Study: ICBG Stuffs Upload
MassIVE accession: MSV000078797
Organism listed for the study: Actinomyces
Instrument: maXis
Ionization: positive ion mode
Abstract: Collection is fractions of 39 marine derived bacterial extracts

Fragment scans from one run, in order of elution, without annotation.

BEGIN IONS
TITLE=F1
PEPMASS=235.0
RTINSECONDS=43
59.0 194
70.2 199
134.0 212
134.9 221
141.3 172
147.0 267
151.0 149
152.5 163
155.9 221
157.0 154
160.9 194
165.0 154
168.9 176
173.9 208
175.0 212
178.9 316
179.6 258
183.9 208
184.8 181
185.0 167
188.9 289
193.9 163
195.9 158
196.9 176
197.0 235
198.9 638
199.9 235
209.9 176
213.9 208
214.9 172
216.9 506
217.9 167
218.9 258
230.9 230
230.9 303
234.9 999
END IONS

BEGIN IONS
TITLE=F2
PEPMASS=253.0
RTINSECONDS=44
132.9 172
141.4 168
149.9 175
153.0 195
160.9 240
160.9 217
165.0 179
167.9 206
168.9 195
177.9 248
180.9 191
182.9 175
192.9 214
197.1 183
198.9 999
199.9 255
200.9 195
201.9 168
208.4 195
208.9 187
211.0 187
215.3 172
216.4 187
216.9 789
217.0 183
217.9 259
219.0 214
220.9 244
223.1 175
233.4 187
234.9 865
235.0 187
236.0 164
236.9 183
252.9 362
253.0 195
END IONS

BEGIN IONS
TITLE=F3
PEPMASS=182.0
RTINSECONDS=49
47.7 400
63.3 45
84.7 418
89.0 490
98.0 509
107.0 999
114.0 445
116.0 781
116.9 390
119.0 418
123.0 381
123.2 345
125.0 563
126.4 563
131.0 363
134.0 472
134.9 281
140.0 390
143.0 454
152.9 481
157.0 164
164.0 418
164.0 599
END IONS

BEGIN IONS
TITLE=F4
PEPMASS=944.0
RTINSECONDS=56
323.4 127
330.0 155
395.5 55
405.0 309
405.5 237
406.5 292
434.0 110
480.5 121
503.2 83
546.9 132
655.7 171
659.0 132
678.0 243
679.0 138
693.2 171
712.9 182
733.7 188
742.6 121
743.7 138
757.7 132
766.1 138
791.0 237
813.6 155
824.0 160
826.5 121
845.3 77
879.6 232
902.0 188
903.0 132
923.0 127
944.0 999
END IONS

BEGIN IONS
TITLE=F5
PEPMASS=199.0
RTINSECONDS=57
49.6 136
57.4 199
66.8 74
68.3 136
73.8 272
86.6 182
96.9 261
116.9 153
121.0 250
123.0 999
132.0 210
134.9 216
137.0 233
139.0 522
141.0 267
153.0 250
157.0 579
157.1 295
158.0 465
158.5 176
159.0 267
160.0 62
161.0 324
164.5 278
168.9 284
169.3 250
175.0 613
177.0 193
178.0 267
186.4 335
186.7 97
188.0 79
193.0 290
193.0 51
195.0 182
END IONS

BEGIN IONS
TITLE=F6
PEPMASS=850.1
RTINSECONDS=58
185.9 117
248.2 103
299.9 100
319.9 145
337.9 159
339.9 95
384.3 106
432.0 72
451.9 114
453.9 92
473.0 156
524.0 86
530.8 86
544.0 72
563.9 114
569.8 75
602.8 75
636.0 134
655.9 78
656.0 83
676.0 72
676.7 67
679.7 100
680.4 120
694.0 156
701.2 111
705.7 114
775.7 83
806.0 83
808.0 999
809.0 231
809.0 83
809.0 223
809.1 75
809.4 75
809.7 75
END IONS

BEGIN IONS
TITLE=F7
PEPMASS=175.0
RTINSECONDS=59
45.6 114
56.8 132
74.0 123
82.0 120
84.2 174
85.3 168
95.6 150
98.0 123
107.0 446
113.5 203
114.4 138
116.9 248
120.9 413
123.0 161
125.0 144
134.0 144
134.0 132
134.3 105
135.9 114
136.9 150
139.0 999
140.0 126
140.4 111
141.0 174
143.0 224
143.6 108
148.9 168
153.5 138
154.5 176
157.0 559
158.0 132
159.0 147
159.0 135
172.9 141
173.0 108
175.0 736
END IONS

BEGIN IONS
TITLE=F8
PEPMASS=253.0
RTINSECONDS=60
76.1 138
96.9 146
112.9 140
124.0 154
129.0 129
130.9 116
132.3 146
133.9 118
139.0 140
141.1 121
151.0 168
157.0 143
157.0 132
165.9 110
167.9 151
175.0 127
180.9 162
185.9 118
198.9 424
199.0 110
199.9 146
216.9 358
218.9 113
221.9 124
230.9 129
231.4 129
232.9 127
233.0 138
235.0 999
235.3 121
236.0 127
236.0 116
236.9 217
237.0 129
252.9 223
253.0 116
END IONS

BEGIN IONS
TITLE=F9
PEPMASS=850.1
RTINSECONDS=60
51.1 153
210.9 102
227.9 122
319.9 248
340.9 126
416.9 130
420.0 161
431.9 130
451.9 122
452.9 142
472.0 110
483.0 102
528.5 114
544.0 134
564.0 134
568.7 106
578.7 142
634.7 181
648.8 145
653.2 173
656.0 83
662.4 145
676.0 378
694.0 94
703.6 79
734.9 110
744.1 153
744.7 94
773.5 138
805.4 216
808.0 999
809.0 126
809.1 118
809.2 134
810.0 130
810.1 142
END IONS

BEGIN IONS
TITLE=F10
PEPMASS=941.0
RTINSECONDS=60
258.3 391
265.1 159
278.8 159
368.5 521
395.5 999
399.5 304
454.9 348
498.5 449
503.9 434
511.1 405
637.9 405
658.0 232
720.8 492
729.3 333
772.1 550
820.6 304
851.0 492
872.9 405
902.0 608
902.1 507
903.0 391
936.3 391
939.4 405
END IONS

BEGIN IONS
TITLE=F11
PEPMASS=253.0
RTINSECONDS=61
56.6 158
61.0 187
62.3 133
76.2 194
88.6 151
98.0 187
103.0 234
105.1 151
105.9 158
120.5 176
130.9 190
136.0 205
139.0 137
156.0 147
157.0 137
178.4 183
181.9 140
185.9 162
191.9 144
194.9 172
198.9 999
199.1 241
208.9 255
210.1 151
211.0 277
216.9 607
217.9 172
218.9 255
219.0 180
232.9 147
235.0 783
235.0 158
235.9 140
237.0 172
239.9 144
253.0 223
END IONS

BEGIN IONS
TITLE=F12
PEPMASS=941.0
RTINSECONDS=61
158.0 699
161.0 366
185.6 416
192.6 316
426.5 383
434.0 999
434.2 666
451.5 766
476.7 716
507.5 616
509.9 500
513.6 549
608.9 782
653.7 516
658.0 599
713.6 466
717.0 483
747.8 366
764.6 682
768.6 583
836.7 599
842.6 483
842.9 200
872.5 400
902.0 633
902.0 516
907.2 166
922.0 599
941.0 150
END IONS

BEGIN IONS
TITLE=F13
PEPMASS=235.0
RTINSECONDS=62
50.4 203
51.5 165
60.1 212
100.0 195
105.0 178
108.3 165
129.2 258
132.9 216
134.9 377
135.4 258
141.0 190
142.9 186
147.9 284
149.3 224
156.0 220
157.0 199
157.4 207
157.9 190
164.0 212
168.9 169
177.4 254
181.0 292
184.2 212
186.9 195
186.9 190
197.0 178
198.9 533
199.9 356
200.9 220
207.3 182
208.9 169
212.9 296
216.9 381
217.9 229
234.9 999
235.0 288
END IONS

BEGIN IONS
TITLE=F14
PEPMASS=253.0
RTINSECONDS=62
64.9 205
81.2 228
84.5 190
86.5 214
102.0 251
106.3 232
118.5 186
126.6 218
128.9 200
139.0 297
140.9 218
141.0 209
153.0 200
165.9 251
167.9 237
175.0 190
177.0 218
180.6 270
180.9 358
182.9 205
183.9 400
195.1 246
198.9 585
199.9 381
200.9 256
201.0 218
212.9 246
213.9 218
216.9 492
217.9 200
220.9 195
230.9 256
234.9 999
235.0 214
235.9 265
236.9 190
END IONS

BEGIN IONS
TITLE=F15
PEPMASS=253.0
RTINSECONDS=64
50.4 125
55.7 106
62.9 128
67.0 116
71.1 106
81.0 130
112.9 138
133.9 121
139.3 123
140.0 143
147.9 108
161.6 121
175.0 128
176.9 106
177.0 118
178.9 118
180.9 251
183.9 143
186.4 125
194.9 135
198.9 468
199.1 118
199.9 130
200.9 121
208.9 130
216.9 554
218.9 253
229.9 138
233.0 118
234.9 999
235.9 108
236.0 207
237.0 182
238.2 101
239.9 103
253.0 160
END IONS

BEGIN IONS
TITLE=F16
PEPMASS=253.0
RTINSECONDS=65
58.0 207
63.4 246
63.7 226
81.8 261
114.9 207
135.9 261
139.0 433
158.9 226
161.2 207
180.9 251
183.9 221
186.9 192
193.2 236
194.9 202
195.9 202
197.0 256
198.9 999
200.9 438
202.8 276
203.0 295
205.3 217
206.4 261
208.9 251
209.9 231
210.7 202
212.9 280
214.9 197
216.9 851
217.9 236
219.0 197
230.9 280
234.9 841
235.9 320
236.9 521
242.9 236
253.0 487
END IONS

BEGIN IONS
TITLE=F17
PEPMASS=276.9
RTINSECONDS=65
46.1 218
105.1 193
107.6 193
116.9 223
132.9 284
135.0 172
139.0 183
145.0 177
146.0 330
149.0 177
153.0 223
161.9 233
162.9 279
163.7 188
165.9 177
182.9 279
185.9 238
194.9 309
198.9 456
200.9 218
203.5 188
205.9 218
206.3 208
212.9 233
212.9 243
213.0 238
215.1 213
215.9 238
216.9 228
233.0 294
234.9 999
236.0 188
244.9 264
253.0 279
254.9 172
270.9 233
END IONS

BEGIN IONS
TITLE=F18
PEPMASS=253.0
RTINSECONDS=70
85.1 180
97.4 124
105.3 143
124.6 133
127.9 143
132.9 127
134.9 174
139.0 109
140.9 168
151.4 155
154.1 102
155.0 133
157.0 105
157.5 136
168.5 112
175.0 149
176.9 146
180.9 326
183.9 133
188.3 121
191.0 127
193.9 109
195.9 177
195.9 118
198.9 692
199.9 223
200.9 239
216.9 648
218.9 158
218.9 273
225.3 143
234.9 999
235.9 344
236.9 109
239.9 183
253.0 223
END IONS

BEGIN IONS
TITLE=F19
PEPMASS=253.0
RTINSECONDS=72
47.8 150
53.0 216
83.8 174
98.0 174
105.7 212
114.0 158
133.9 150
140.0 174
140.9 174
146.1 162
146.2 201
147.0 204
155.0 166
155.4 154
162.0 170
169.9 162
178.9 170
180.9 309
188.9 158
194.9 150
198.9 922
199.0 228
199.6 154
199.9 193
208.9 243
212.9 158
213.4 174
216.9 945
217.9 154
218.9 158
230.9 220
234.9 999
236.0 170
236.9 231
249.4 193
252.9 170
END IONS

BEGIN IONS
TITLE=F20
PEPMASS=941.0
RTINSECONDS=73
232.8 569
307.8 446
339.9 138
342.4 369
349.0 599
369.0 507
395.5 830
410.8 492
424.5 830
442.5 661
480.5 645
501.0 999
503.3 815
545.9 507
596.9 430
646.7 492
658.0 415
670.1 138
683.7 461
689.3 661
719.7 722
760.1 154
790.0 584
794.7 292
811.3 261
921.5 353
922.0 369
END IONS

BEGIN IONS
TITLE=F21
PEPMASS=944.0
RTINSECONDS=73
304.3 60
304.9 83
306.3 74
451.5 130
455.0 213
498.5 185
566.9 139
632.3 143
659.0 185
666.7 162
676.0 111
684.7 157
692.7 120
724.6 139
779.9 130
790.1 97
820.8 139
876.2 176
928.7 88
929.1 65
943.7 240
944.0 999
944.1 157
944.2 231
END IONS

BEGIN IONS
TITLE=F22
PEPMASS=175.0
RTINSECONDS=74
55.2 262
59.9 292
62.9 225
63.7 286
91.4 299
98.0 402
98.5 329
104.9 360
107.0 311
115.9 213
116.9 305
117.5 347
120.9 457
123.0 231
125.0 700
127.4 335
132.2 231
134.5 280
134.9 262
136.0 225
137.0 341
139.0 999
139.9 225
140.0 305
141.0 329
141.5 311
143.0 274
150.0 341
153.0 360
157.0 889
159.0 299
159.0 225
159.0 250
159.0 292
160.0 219
175.0 627
END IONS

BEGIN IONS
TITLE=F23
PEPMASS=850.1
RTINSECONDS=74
160.0 183
218.8 152
228.9 220
255.0 204
272.0 194
277.0 204
285.5 235
329.0 188
330.0 194
333.2 157
338.0 167
372.9 183
382.0 167
389.0 230
418.7 162
432.9 162
461.0 220
461.0 194
471.9 167
556.8 199
571.7 246
577.8 230
617.2 277
621.2 298
680.3 167
681.7 152
701.8 214
738.8 199
781.7 178
797.4 157
808.0 999
809.0 303
809.0 324
809.1 256
810.0 157
850.1 167
END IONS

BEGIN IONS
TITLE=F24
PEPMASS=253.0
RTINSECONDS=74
55.1 198
66.0 148
80.9 167
83.3 156
90.0 156
103.8 213
118.7 190
121.7 163
129.9 167
136.0 148
142.9 190
158.9 144
166.5 205
174.2 186
176.9 186
178.9 137
180.9 327
183.9 140
198.9 999
199.8 228
208.9 133
210.9 179
213.9 175
216.9 619
217.9 201
221.9 175
232.9 190
233.0 140
235.0 733
235.0 319
236.0 144
236.9 353
237.9 198
238.9 239
252.9 327
253.0 228
END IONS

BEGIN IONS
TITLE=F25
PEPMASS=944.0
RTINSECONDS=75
322.6 202
420.9 61
424.5 207
434.0 217
498.5 116
499.0 257
535.7 252
546.0 50
566.0 151
619.9 172
629.6 81
637.9 111
658.0 328
659.0 55
681.2 192
692.5 86
700.7 131
743.7 222
755.0 91
785.0 76
790.0 227
806.8 237
829.9 161
847.7 111
865.7 131
902.0 101
923.5 187
926.7 45
927.5 66
944.0 999
944.2 96
END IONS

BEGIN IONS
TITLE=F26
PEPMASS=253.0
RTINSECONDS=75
49.3 149
66.1 158
107.1 184
115.2 142
117.4 171
117.5 126
121.0 126
146.0 155
148.0 133
166.5 123
167.0 158
167.9 210
168.9 242
173.9 188
175.0 136
176.9 162
180.9 165
181.9 145
192.0 188
198.9 168
199.0 178
199.9 291
200.9 271
201.9 171
202.9 162
203.9 178
208.9 178
211.9 133
216.9 550
217.9 133
218.9 139
234.0 133
234.9 999
236.9 381
238.9 175
253.0 414
END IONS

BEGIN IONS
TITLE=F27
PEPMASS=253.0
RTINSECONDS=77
56.1 131
63.3 123
64.5 156
64.6 113
65.4 115
82.0 115
88.5 141
94.9 118
99.0 110
104.0 110
112.1 110
114.9 133
133.8 118
133.9 128
139.0 143
144.4 151
151.3 120
155.9 115
157.0 120
168.9 151
169.9 113
180.9 387
198.9 999
199.9 113
202.0 125
207.5 115
211.9 123
216.9 451
217.0 138
218.9 123
234.9 635
235.1 131
235.9 174
236.9 164
238.9 143
253.0 210
END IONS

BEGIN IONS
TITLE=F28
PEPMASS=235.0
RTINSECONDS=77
50.6 273
56.0 261
67.9 329
69.8 304
89.0 254
104.7 310
117.9 335
130.7 261
131.0 273
132.1 329
136.0 403
149.2 391
150.9 422
153.8 304
158.9 348
160.0 385
160.9 490
162.9 310
168.9 999
172.0 316
175.9 348
176.8 304
180.9 391
182.9 360
185.9 304
198.9 490
200.9 552
201.9 273
204.9 267
208.9 440
210.9 335
211.2 273
216.4 341
216.9 515
234.8 335
234.9 999
END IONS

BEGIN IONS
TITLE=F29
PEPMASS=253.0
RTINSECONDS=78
59.5 172
59.9 200
62.9 175
64.6 175
70.0 163
106.6 132
117.9 135
136.2 147
139.9 135
144.6 125
158.9 185
160.9 153
173.9 141
179.3 150
180.9 285
182.9 172
191.9 160
193.8 147
193.9 135
194.6 141
196.9 166
198.9 567
199.9 175
200.9 160
201.4 138
201.9 232
209.0 182
216.9 739
219.2 128
223.4 172
234.4 166
234.9 999
236.0 132
238.9 138
243.9 175
253.0 257
END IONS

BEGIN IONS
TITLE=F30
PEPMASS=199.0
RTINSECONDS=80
46.7 308
58.8 256
65.4 267
74.4 308
94.5 232
102.0 290
108.0 354
108.7 215
116.9 296
121.0 285
121.0 279
122.9 372
124.0 226
125.0 325
129.0 250
129.7 383
134.9 180
134.9 575
139.0 755
140.0 232
140.6 302
141.0 215
141.0 186
143.7 250
148.1 203
153.0 215
153.5 360
157.0 999
158.0 430
159.0 360
159.0 488
165.0 296
167.0 226
175.0 679
177.0 302
193.0 186
END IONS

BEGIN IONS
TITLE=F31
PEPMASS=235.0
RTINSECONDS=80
52.7 232
100.9 333
102.5 225
132.9 294
134.9 256
135.9 356
139.0 287
146.4 356
150.9 434
152.9 372
157.0 287
160.0 240
160.9 248
165.9 372
168.9 318
170.9 364
173.9 279
175.0 248
180.9 349
185.0 341
185.9 287
186.9 441
188.9 325
195.6 279
198.9 999
199.9 480
200.9 472
204.9 356
208.9 232
210.9 287
213.6 364
216.9 558
218.9 341
229.1 263
230.9 380
235.0 805
END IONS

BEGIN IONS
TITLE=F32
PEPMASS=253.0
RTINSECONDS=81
54.1 185
55.8 150
85.9 119
121.0 164
134.9 150
135.1 192
140.0 178
142.8 129
142.9 171
146.9 136
157.0 147
160.9 140
168.4 119
176.9 140
179.1 164
180.9 450
181.0 178
183.0 171
188.5 161
193.6 140
198.3 133
198.9 999
199.9 196
200.9 611
203.9 147
205.4 161
216.9 272
217.9 119
218.9 154
234.9 786
235.9 370
236.9 440
238.9 185
239.9 140
248.0 185
253.0 251
END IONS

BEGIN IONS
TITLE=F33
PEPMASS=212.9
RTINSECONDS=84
45.5 226
89.0 189
90.0 283
103.1 50
107.0 214
116.0 276
116.9 270
120.9 264
124.8 377
125.0 647
133.5 157
134.0 999
134.9 251
143.0 377
147.5 358
151.1 170
155.0 578
160.9 276
164.0 320
168.1 220
169.0 220
170.2 320
171.0 364
172.0 251
175.0 314
179.0 371
185.0 176
194.9 339
194.9 465
212.9 163
END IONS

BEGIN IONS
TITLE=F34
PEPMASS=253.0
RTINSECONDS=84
65.8 128
70.5 155
89.9 113
112.4 131
136.3 133
138.5 106
139.0 109
149.0 116
155.9 128
158.2 128
162.1 116
164.9 104
171.0 109
175.4 131
176.9 111
178.9 126
180.9 126
183.9 190
184.9 113
194.0 138
194.9 158
195.0 155
198.9 405
199.9 173
208.9 180
212.9 111
213.0 106
213.9 118
216.9 185
217.4 104
218.9 116
232.0 116
234.9 999
236.9 111
236.9 200
252.9 158
END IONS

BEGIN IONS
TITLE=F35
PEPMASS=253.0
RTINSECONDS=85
52.7 129
54.7 153
54.8 141
55.3 141
61.2 129
89.9 129
102.1 132
102.4 129
118.7 191
124.4 176
138.5 123
162.4 141
168.9 188
176.9 188
177.9 167
180.9 123
183.9 144
189.9 156
194.9 153
198.9 870
199.9 326
200.9 138
200.9 159
204.9 162
208.9 135
212.9 147
216.9 441
218.9 212
222.9 126
228.7 170
234.9 999
235.0 144
236.0 147
236.9 235
240.0 135
253.0 206
END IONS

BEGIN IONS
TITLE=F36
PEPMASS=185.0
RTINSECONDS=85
55.4 266
62.1 191
77.7 239
78.2 255
88.0 244
89.0 351
94.6 266
96.7 250
98.0 494
107.0 457
114.0 207
116.0 999
116.9 409
117.0 292
125.0 786
126.0 181
127.0 260
134.0 494
134.5 600
134.8 207
135.0 250
135.5 271
137.9 287
139.1 191
141.0 186
142.4 234
143.0 276
146.0 292
149.0 181
155.0 271
157.0 292
164.0 244
173.0 303
175.0 260
176.9 175
180.9 186
END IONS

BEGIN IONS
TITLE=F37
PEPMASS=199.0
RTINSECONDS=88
51.4 149
60.4 164
102.0 144
108.1 239
120.8 144
121.0 418
123.0 234
125.3 119
126.0 194
129.0 144
132.0 239
133.2 144
139.0 999
139.0 437
140.0 487
140.3 323
141.0 561
144.9 239
149.0 204
153.0 263
157.0 601
157.0 184
158.0 174
159.0 323
160.0 169
162.9 199
167.0 214
168.1 204
173.4 169
175.0 527
176.0 393
177.0 268
182.0 169
186.9 189
193.0 179
193.0 343
END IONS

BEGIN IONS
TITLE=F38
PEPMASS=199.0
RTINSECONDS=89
72.8 169
88.8 119
89.7 146
92.2 146
102.7 126
103.7 126
104.6 152
113.0 212
114.0 146
116.9 258
120.9 146
121.0 291
123.0 162
132.0 119
134.9 241
135.4 179
138.9 136
138.9 999
139.9 122
141.0 185
142.0 165
157.0 870
158.0 225
159.0 331
160.0 142
162.0 132
165.0 228
171.0 238
175.0 738
176.0 149
177.0 235
179.1 149
186.9 136
192.0 212
193.0 159
194.9 251
END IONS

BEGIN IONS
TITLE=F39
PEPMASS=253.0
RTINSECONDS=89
48.0 149
116.9 146
138.3 158
148.7 149
150.0 129
153.0 184
157.0 137
159.0 149
162.6 152
164.9 187
165.9 149
167.9 131
168.9 155
171.6 161
180.9 143
183.9 134
198.9 391
199.1 126
199.9 231
203.9 131
208.9 129
209.9 140
213.9 143
216.9 219
217.9 126
218.9 131
221.9 134
224.9 126
232.8 175
233.0 146
234.9 999
236.0 240
236.9 286
239.4 143
239.9 155
253.0 216
END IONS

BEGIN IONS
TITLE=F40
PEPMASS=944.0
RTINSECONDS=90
284.0 114
335.8 74
348.5 99
399.8 148
404.5 142
418.8 55
451.5 130
487.9 105
508.0 133
516.5 117
546.9 114
591.8 105
658.0 126
678.6 111
715.0 99
776.6 173
790.0 166
832.6 105
848.8 92
898.7 28
901.7 46
902.0 111
902.0 52
903.8 40
908.2 49
932.3 133
943.8 89
943.9 99
944.0 999
944.2 68
END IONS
